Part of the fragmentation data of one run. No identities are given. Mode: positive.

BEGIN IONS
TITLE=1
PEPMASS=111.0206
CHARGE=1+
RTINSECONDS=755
55.0551 5
59.9798 3
68.0504 4
69.9344 4
78.9950 18
83.0501 5
88.0047 45
97.0099 100
106.0043 6
106.0153 22
111.0209 28
END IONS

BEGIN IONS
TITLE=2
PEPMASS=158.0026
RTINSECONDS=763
80.8765 3
97.0079 36
106.9919 15
125.0025 100
END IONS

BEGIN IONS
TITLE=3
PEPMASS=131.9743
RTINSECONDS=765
62.9299 11
72.9383 7
86.0970 100
90.9037 57
97.0099 17
98.0075 11
98.0312 5
99.0038 12
100.0248 10
108.9141 11
113.9640 6
121.9665 29
122.0194 27
126.9247 8
END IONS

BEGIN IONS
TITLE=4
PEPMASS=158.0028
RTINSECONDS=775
97.0080 40
106.9924 18
125.0026 100
END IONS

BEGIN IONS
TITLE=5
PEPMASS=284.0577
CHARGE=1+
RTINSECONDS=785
146.9737 5
151.8669 6
187.0052 11
216.2060 6
225.0213 11
243.0316 9
261.0416 100
276.1233 6
279.0519 13
END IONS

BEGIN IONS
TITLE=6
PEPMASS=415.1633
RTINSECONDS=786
89.0600 10
97.8572 6
117.8604 6
120.9935 6
169.2080 7
227.0587 22
245.0692 97
263.0799 100
282.3314 7
415.1606 41
END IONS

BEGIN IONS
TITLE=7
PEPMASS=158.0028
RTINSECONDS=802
75.8870 3
78.9979 4
92.0118 5
97.0080 25
106.9922 12
125.0026 100
END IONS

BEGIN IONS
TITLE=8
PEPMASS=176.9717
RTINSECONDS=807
130.0651 12
131.0685 100
END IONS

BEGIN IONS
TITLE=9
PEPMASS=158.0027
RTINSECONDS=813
78.9398 3
97.0079 31
104.9916 3
106.9924 17
125.0025 100
143.0120 4
END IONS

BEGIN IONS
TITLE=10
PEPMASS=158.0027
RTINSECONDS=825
55.0549 3
60.9507 3
69.0706 10
70.0738 5
76.8913 2
82.0741 5
94.0739 4
95.0862 3
96.0894 6
97.0081 27
98.1050 8
106.9922 16
110.1296 3
112.1202 4
122.1042 6
125.0025 100
140.1151 11
153.9611 3
END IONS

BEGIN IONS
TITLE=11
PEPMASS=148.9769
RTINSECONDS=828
65.0393 24
65.9063 11
84.9128 12
92.0097 16
107.0053 13
121.0286 100
121.0370 13
126.9813 13
131.0686 20
132.9235 13
END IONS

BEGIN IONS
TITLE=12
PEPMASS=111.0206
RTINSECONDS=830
55.0550 9
69.0706 3
69.9345 5
78.9951 30
78.9993 8
87.0046 6
88.0047 51
97.0099 100
106.0044 8
106.0148 9
111.0207 40
END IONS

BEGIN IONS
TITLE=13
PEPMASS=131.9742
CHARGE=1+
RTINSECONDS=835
62.9299 19
71.9493 6
86.0970 100
90.9036 65
92.0114 12
97.0089 6
100.0243 7
103.8911 7
108.9142 15
113.9641 8
121.9664 20
122.0193 17
126.9244 21
END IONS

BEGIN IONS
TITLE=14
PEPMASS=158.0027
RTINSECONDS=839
97.0081 35
106.9921 15
109.1294 2
125.0025 100
145.9298 2
END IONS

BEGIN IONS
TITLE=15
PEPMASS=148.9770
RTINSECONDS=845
65.0392 26
87.0920 68
121.0284 100
END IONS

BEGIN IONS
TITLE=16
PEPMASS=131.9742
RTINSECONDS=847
62.9298 12
86.0970 100
90.9037 63
90.9482 13
99.0037 13
108.9141 13
121.9661 15
122.0193 25
126.9245 11
126.9608 7
END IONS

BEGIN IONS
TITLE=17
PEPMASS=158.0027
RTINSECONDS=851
78.9979 3
92.0134 4
97.0079 30
103.0683 3
106.9922 14
125.0025 100
END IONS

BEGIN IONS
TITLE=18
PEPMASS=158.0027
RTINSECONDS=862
97.0080 28
106.9923 14
125.0025 100
125.1604 3
END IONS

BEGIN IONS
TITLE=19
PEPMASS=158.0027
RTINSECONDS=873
92.0104 2
97.0081 30
106.9919 14
125.0025 100
END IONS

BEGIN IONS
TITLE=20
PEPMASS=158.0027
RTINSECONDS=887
61.0806 3
97.0081 33
106.9925 16
125.0026 100
158.0027 3
END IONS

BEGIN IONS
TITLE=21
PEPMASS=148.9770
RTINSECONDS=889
65.0394 18
105.0339 100
111.0446 12
121.0285 58
128.0921 10
148.9776 12
END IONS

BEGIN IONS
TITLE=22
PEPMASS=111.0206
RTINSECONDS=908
55.0551 6
78.9950 33
87.0048 6
88.0048 44
97.0099 100
106.0151 17
111.0208 47
END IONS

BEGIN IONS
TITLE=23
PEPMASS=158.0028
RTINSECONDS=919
78.9977 3
97.0080 38
106.9922 18
125.0025 100
END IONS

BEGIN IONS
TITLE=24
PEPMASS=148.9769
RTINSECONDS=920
65.0394 41
69.9960 13
82.9215 18
93.0340 18
105.0342 24
110.9967 15
121.0285 100
END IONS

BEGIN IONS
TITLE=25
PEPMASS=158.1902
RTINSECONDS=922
55.9352 9
72.0167 3
78.9983 4
97.0080 33
106.9923 14
125.0026 100
128.9501 7
132.1453 4
146.9615 12
153.9558 4
158.1902 54
END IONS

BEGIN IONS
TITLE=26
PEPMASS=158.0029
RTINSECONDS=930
68.0791 3
92.9084 3
97.0080 38
106.9921 18
125.0026 100
129.8430 4
END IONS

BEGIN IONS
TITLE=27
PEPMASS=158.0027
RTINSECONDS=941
76.9393 3
92.0127 4
97.0080 32
106.9923 13
125.0025 100
END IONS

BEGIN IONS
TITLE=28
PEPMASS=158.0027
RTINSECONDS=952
97.0080 32
106.9857 3
106.9921 15
114.0416 3
125.0026 100
143.0130 3
151.9565 3
END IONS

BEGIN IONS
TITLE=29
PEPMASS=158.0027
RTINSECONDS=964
78.9972 3
97.0079 40
106.9925 20
118.8830 3
125.0026 100
128.9546 3
END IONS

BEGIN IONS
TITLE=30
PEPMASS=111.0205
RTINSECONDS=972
56.9658 2
57.9358 2
69.0707 2
78.9951 17
78.9993 3
83.0609 2
87.0044 2
88.0048 48
97.0099 100
101.0252 2
106.0043 4
106.0150 18
111.0208 23
END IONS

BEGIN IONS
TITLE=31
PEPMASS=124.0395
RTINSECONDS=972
55.9352 9
64.0401 3
67.0759 3
72.9377 5
80.0504 4
83.0611 7
90.9481 4
96.0448 10
108.9580 4
124.0393 100
END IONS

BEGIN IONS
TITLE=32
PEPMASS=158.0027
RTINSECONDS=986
57.0551 3
72.9554 3
97.0080 42
106.9923 16
118.1327 3
125.0026 100
END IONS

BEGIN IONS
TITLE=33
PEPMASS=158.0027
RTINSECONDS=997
78.9981 3
92.9126 3
93.0725 2
93.9213 3
97.0080 33
106.9924 14
125.0026 100
END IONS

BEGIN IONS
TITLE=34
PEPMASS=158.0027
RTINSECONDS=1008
92.0137 3
97.0081 34
106.9922 12
125.0026 100
136.0445 3
END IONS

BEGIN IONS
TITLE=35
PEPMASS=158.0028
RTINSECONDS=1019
92.0103 5
97.0080 32
106.9922 17
125.0025 100
139.0076 3
END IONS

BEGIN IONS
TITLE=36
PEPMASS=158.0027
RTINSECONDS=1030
61.9340 3
74.9938 3
97.0080 34
106.9921 18
125.0025 100
145.9712 3
152.9536 3
END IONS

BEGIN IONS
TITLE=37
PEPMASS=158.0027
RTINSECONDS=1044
53.9357 2
78.0284 2
78.9977 3
97.0079 32
106.9922 18
122.0220 3
125.0026 100
END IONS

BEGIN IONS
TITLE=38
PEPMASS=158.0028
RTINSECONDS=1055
78.9975 4
97.0080 37
106.9923 14
125.0026 100
END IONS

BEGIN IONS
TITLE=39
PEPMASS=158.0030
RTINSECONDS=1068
92.0138 3
97.0080 32
106.9923 20
125.0026 100
END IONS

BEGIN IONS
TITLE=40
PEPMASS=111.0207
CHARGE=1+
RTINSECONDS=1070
55.0552 7
56.9655 5
69.9345 4
78.9950 29
88.0048 50
97.0099 100
106.0045 5
106.0152 11
111.0207 43
END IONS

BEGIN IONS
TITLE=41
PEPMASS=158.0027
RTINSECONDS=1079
92.0097 3
97.0080 31
106.9924 16
115.0185 4
125.0026 100
END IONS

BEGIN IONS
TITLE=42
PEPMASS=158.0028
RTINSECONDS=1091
97.0080 34
106.9923 16
125.0026 100
END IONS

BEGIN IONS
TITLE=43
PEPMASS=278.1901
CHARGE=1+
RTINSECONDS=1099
92.0105 1
186.1273 1
200.1432 1
201.1514 2
234.1273 12
248.1418 1
249.1506 18
278.1900 100
END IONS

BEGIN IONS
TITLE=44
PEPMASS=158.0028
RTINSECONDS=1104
97.0080 29
104.0347 3
106.9924 15
108.0398 3
125.0026 100
END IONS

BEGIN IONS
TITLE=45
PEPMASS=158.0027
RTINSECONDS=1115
73.9959 3
83.0667 3
97.0080 25
106.9923 17
110.9128 3
124.1539 3
125.0025 100
END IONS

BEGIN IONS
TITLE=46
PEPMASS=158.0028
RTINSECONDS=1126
78.9977 3
97.0080 32
106.9923 13
125.0025 100
END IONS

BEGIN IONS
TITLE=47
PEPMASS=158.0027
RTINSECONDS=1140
53.0526 2
74.9011 2
97.0080 38
106.9923 13
125.0025 100
131.9745 3
150.0899 4
END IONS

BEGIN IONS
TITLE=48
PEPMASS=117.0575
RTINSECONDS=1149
59.0501 5
59.9763 4
60.0914 4
72.0452 8
79.0701 6
97.0080 12
117.0574 100
END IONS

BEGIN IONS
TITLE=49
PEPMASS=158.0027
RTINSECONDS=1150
92.0124 4
97.0080 33
106.9925 12
125.0026 100
END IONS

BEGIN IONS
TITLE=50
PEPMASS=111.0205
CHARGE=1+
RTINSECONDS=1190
53.9661 3
55.0552 6
69.0707 4
78.9949 25
88.0047 46
97.0099 100
105.1109 4
106.0044 6
106.0151 20
111.0208 35
END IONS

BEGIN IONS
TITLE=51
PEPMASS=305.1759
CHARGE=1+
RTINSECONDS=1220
54.0760 5
256.7197 8
276.1373 12
305.1759 100
END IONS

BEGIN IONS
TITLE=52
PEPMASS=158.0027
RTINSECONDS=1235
97.0080 29
102.0919 3
106.9925 13
125.0027 100
END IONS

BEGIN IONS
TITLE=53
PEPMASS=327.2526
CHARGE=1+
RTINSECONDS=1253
57.0076 4
57.0708 100
62.0546 5
63.9492 5
70.0260 5
92.0121 6
109.1017 9
119.9589 5
127.1113 26
327.2522 39
END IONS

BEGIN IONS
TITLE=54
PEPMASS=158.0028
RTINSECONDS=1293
97.0080 28
106.9924 15
125.0026 100
152.9955 4
END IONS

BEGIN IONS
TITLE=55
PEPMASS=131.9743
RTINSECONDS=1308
62.9298 51
86.0970 38
88.0047 42
89.0024 18
90.9037 59
97.0098 100
98.0078 26
99.0036 25
100.0248 23
106.0151 15
107.0124 12
108.9143 14
115.9645 10
116.9718 7
118.0351 13
121.9661 46
122.0191 48
126.9243 10
END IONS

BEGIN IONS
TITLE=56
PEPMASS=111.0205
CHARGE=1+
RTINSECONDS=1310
55.0186 7
55.0551 18
78.9951 45
83.0499 9
88.0047 46
97.0100 100
106.0041 11
106.0153 17
111.0207 57
END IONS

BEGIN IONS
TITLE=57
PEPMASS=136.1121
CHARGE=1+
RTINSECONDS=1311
91.0548 12
136.1119 100
END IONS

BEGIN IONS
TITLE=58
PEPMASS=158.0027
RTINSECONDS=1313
53.0788 3
56.8934 4
77.0058 4
97.0079 47
106.9922 17
125.0025 100
END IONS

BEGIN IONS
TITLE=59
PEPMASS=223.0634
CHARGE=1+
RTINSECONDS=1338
54.4616 8
58.1750 10
59.4852 9
65.6653 10
70.5065 10
75.7201 12
111.3020 12
170.4140 15
207.0318 25
223.0632 100
END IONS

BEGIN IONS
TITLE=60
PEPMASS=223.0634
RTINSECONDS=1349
70.0883 37
77.9736 39
83.8904 36
223.0636 100
END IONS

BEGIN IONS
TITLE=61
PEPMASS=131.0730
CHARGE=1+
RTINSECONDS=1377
71.9301 5
87.0045 5
88.0046 4
93.0370 3
97.0085 3
107.9508 5
125.9609 20
131.0729 100
END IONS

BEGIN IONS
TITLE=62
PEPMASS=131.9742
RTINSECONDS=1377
62.9298 49
66.0296 10
86.0969 69
90.9037 100
97.0095 11
98.0074 16
99.0037 34
100.0249 21
108.9140 20
117.0575 68
118.0350 14
121.9665 46
122.0196 43
126.9247 17
END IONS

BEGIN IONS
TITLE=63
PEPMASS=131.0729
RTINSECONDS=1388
56.0388 3
71.9300 5
87.0044 5
88.0047 10
89.9659 3
97.0102 19
97.0153 3
106.0152 7
107.9506 4
108.9578 3
125.9613 21
131.0730 100
END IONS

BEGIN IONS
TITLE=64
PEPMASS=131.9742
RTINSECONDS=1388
62.9299 44
86.0970 69
88.0050 30
90.9037 100
92.0125 17
97.0099 38
98.0079 37
99.0036 33
100.0251 19
106.0152 22
108.9144 15
117.0573 52
117.9602 11
118.0350 13
121.9665 55
122.0191 51
126.9243 23
131.9746 12
END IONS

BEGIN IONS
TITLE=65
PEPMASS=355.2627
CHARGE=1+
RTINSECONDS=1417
57.0707 22
71.0862 8
81.0706 15
85.1017 8
95.0863 16
105.0704 11
107.0856 11
109.1014 9
119.0858 16
133.1017 9
135.1168 8
145.1011 16
147.1160 10
159.1164 13
161.1318 9
199.1492 12
213.1640 17
355.2611 100
END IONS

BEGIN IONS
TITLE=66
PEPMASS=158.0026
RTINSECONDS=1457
56.9549 4
57.0708 9
60.0597 3
97.0080 28
102.0917 36
106.9921 16
116.1052 4
125.0025 100
131.0333 5
151.9766 4
END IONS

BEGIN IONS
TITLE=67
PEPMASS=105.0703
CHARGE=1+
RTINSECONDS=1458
71.9441 3
79.0549 20
95.0497 10
103.0547 9
105.0702 100
END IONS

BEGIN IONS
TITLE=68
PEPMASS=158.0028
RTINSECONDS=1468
57.0707 10
92.0098 4
97.0080 37
102.0916 32
106.9921 19
121.0655 4
125.0026 100
130.9266 4
END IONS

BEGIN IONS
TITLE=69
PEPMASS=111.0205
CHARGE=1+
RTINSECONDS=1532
53.0005 4
55.0551 6
69.0707 6
78.9949 25
87.0043 7
88.0047 46
97.0099 100
106.0043 8
106.0151 31
111.0207 43
END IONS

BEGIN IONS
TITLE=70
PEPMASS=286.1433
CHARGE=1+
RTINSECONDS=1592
69.0707 8
102.8739 4
112.0761 7
115.0546 7
135.0439 26
143.0490 7
166.7969 4
171.0436 10
173.0590 7
201.0542 100
286.1428 76
END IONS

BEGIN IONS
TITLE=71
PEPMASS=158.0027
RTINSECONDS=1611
57.0292 5
57.0708 12
97.0080 31
102.0919 28
106.9924 15
125.0027 100
135.1474 7
END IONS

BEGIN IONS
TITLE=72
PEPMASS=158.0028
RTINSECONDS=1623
57.0707 15
68.9810 5
83.0098 6
97.0079 46
97.9022 6
102.0918 38
106.9923 17
125.0025 100
END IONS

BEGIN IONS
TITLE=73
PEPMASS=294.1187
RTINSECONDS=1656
57.0709 13
58.0663 6
65.9440 5
67.0568 6
71.0864 15
135.9886 90
136.9725 8
163.9833 13
181.9938 100
END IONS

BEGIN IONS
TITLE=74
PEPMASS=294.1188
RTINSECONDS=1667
57.0708 10
64.9274 4
71.0862 13
74.9822 4
108.9776 7
135.9883 99
136.9727 9
163.9837 14
181.9937 100
END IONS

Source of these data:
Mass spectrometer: Q Exactive
Study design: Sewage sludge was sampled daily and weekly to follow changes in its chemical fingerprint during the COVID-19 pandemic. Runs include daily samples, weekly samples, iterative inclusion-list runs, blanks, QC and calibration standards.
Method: iterative inclusion list acquisition
Material: sewage sludge
Study: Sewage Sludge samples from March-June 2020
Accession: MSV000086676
